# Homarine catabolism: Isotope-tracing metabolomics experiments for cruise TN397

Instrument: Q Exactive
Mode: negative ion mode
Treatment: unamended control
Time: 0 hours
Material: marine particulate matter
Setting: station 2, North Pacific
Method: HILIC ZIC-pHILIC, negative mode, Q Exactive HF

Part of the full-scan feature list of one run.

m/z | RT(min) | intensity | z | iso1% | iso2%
172.0622 | 7.91 | 1.5e5 | - | - | -
78.9657 | 7.91 | 5.1e4 | - | - | -
115.0754 | 7.94 | 2.7e5 | - | - | -
117.0910 | 7.94 | 6.3e4 | - | - | -
173.0925 | 7.94 | 5.5e4 | - | - | -
225.0892 | 7.96 | 6.2e4 | - | - | -
81.0446 | 7.97 | 4.8e5 | - | - | -
124.0506 | 7.97 | 3.4e5 | - | - | -
178.8435 | 7.97 | 3.3e5 | - | - | -
138.0664 | 7.97 | 2.1e5 | - | - | -
200.0938 | 7.97 | 8.8e4 | - | - | -
158.0464 | 7.97 | 7.0e4 | - | - | -
86.0236 | 7.99 | 3.6e5 | - | - | -
108.0556 | 7.99 | 1.5e5 | - | - | -
179.0749 | 7.99 | 1.2e5 | - | - | -
93.0447 | 7.99 | 9.5e4 | - | - | -
138.0300 | 7.99 | 7.0e4 | - | - | -
210.0783 | 7.99 | 5.9e4 | - | - | -
123.9824 | 7.99 | 5.6e4 | - | - | -
102.0549 | 8.00 | 2.6e5 | - | - | -
101.0597 | 8.00 | 2.0e5 | - | - | -
179.0569 | 8.02 | 9.0e4 | - | - | -
78.9047 | 8.02 | 8.5e4 | - | - | -
110.0237 | 8.02 | 6.5e4 | - | - | -
96.9763 | 8.03 | 4.2e5 | - | - | -
277.9223 | 8.03 | 2.5e5 | - | - | -
61.1153 | 8.05 | 3.0e5 | - | - | -
195.9974 | 8.05 | 3.0e5 | - | - | -
197.9954 | 8.05 | 2.5e5 | - | - | -
279.9200 | 8.05 | 1.6e5 | - | - | -
61.0360 | 8.05 | 1.5e5 | - | - | -
275.9243 | 8.05 | 9.3e4 | - | - | -
95.9750 | 8.05 | 8.1e4 | - | - | -
76.9869 | 8.06 | 5.2e5 | - | - | -
72.0079 | 8.06 | 9.9e4 | - | - | -
98.0348 | 8.06 | 8.2e4 | - | - | -
139.0504 | 8.06 | 8.1e4 | - | - | -
61.0175 | 8.08 | 5.4e5 | - | - | -
107.0433 | 8.08 | 4.5e5 | - | - | -
122.0349 | 8.08 | 3.8e5 | - | - | -
90.0086 | 8.08 | 3.5e5 | - | - | -
110.0349 | 8.08 | 3.4e5 | - | - | -
97.0396 | 8.08 | 2.5e5 | - | - | -
80.8773 | 8.08 | 2.2e5 | - | - | -
78.8808 | 8.08 | 1.8e5 | - | - | -
61.0270 | 8.08 | 1.5e5 | - | - | -
80.9535 | 8.08 | 1.3e5 | - | - | -
80.9546 | 8.08 | 9.1e4 | - | - | -
78.9657 | 8.08 | 6.5e4 | - | - | -
71.0127 | 8.09 | 1.3e5 | - | - | -
91.0389 | 8.09 | 9.6e4 | - | - | -
107.0370 | 8.10 | 8.9e4 | - | - | -
174.9061 | 8.10 | 8.1e4 | - | - | -
133.0510 | 8.12 | 4.9e5 | - | - | -
61.9982 | 8.12 | 1.5e5 | - | - | -
94.9127 | 8.12 | 1.1e5 | - | - | -
133.0398 | 8.12 | 1.1e5 | - | - | -
174.0778 | 8.12 | 7.3e4 | - | - | -
120.0192 | 8.12 | 7.2e4 | - | - | -
84.0273 | 8.12 | 7.1e4 | - | - | -
142.0401 | 8.12 | 6.5e4 | - | - | -
184.8223 | 8.14 | 1.3e5 | - | - | -
301.6833 | 8.14 | 1.2e5 | - | - | -
124.0280 | 8.14 | 6.0e4 | - | - | -
266.0895 | 8.14 | 6.0e4 | - | - | -
63.9994 | 8.15 | 1.3e5 | - | - | -
303.6814 | 8.15 | 1.1e5 | - | - | -
253.8834 | 8.15 | 7.4e4 | - | - | -
188.0932 | 8.15 | 5.7e4 | - | - | -
183.0669 | 8.15 | 5.5e4 | - | - | -
180.8414 | 8.16 | 3.3e5 | - | - | -
180.8264 | 8.16 | 1.3e5 | - | - | -
290.0071 | 8.16 | 1.0e5 | - | - | -
176.9041 | 8.16 | 1.0e5 | - | - | -
284.2677 | 8.16 | 7.6e4 | - | - | -
61.1153 | 8.18 | 3.1e5 | - | - | -
182.8243 | 8.18 | 3.0e5 | - | - | -
303.8868 | 8.18 | 1.7e5 | - | - | -
138.0220 | 8.18 | 7.6e4 | - | - | -
158.8443 | 8.18 | 6.9e4 | - | - | -
301.8888 | 8.20 | 1.8e5 | - | - | -
160.0621 | 8.20 | 1.0e5 | - | - | -
267.0738 | 8.21 | 3.6e5 | - | - | -
78.9050 | 8.21 | 6.8e4 | - | - | -
222.7647 | 8.21 | 6.5e4 | - | - | -
135.9700 | 8.21 | 5.9e4 | - | - | -
61.0271 | 8.23 | 1.2e5 | - | - | -
96.9106 | 8.23 | 9.8e4 | - | - | -
79.0290 | 8.23 | 9.2e4 | - | - | -
216.0890 | 8.23 | 9.0e4 | - | - | -
98.0348 | 8.23 | 8.8e4 | - | - | -
152.0457 | 8.23 | 8.3e4 | - | - | -
120.0193 | 8.23 | 7.2e4 | - | - | -
80.9293 | 8.23 | 6.9e4 | - | - | -
160.8423 | 8.24 | 1.3e5 | - | - | -
71.0127 | 8.24 | 7.8e4 | - | - | -
80.9026 | 8.24 | 6.8e4 | - | - | -
80.0106 | 8.24 | 5.3e4 | - | - | -
61.0017 | 8.26 | 4.2e5 | - | - | -
255.8818 | 8.26 | 1.1e5 | - | - | -
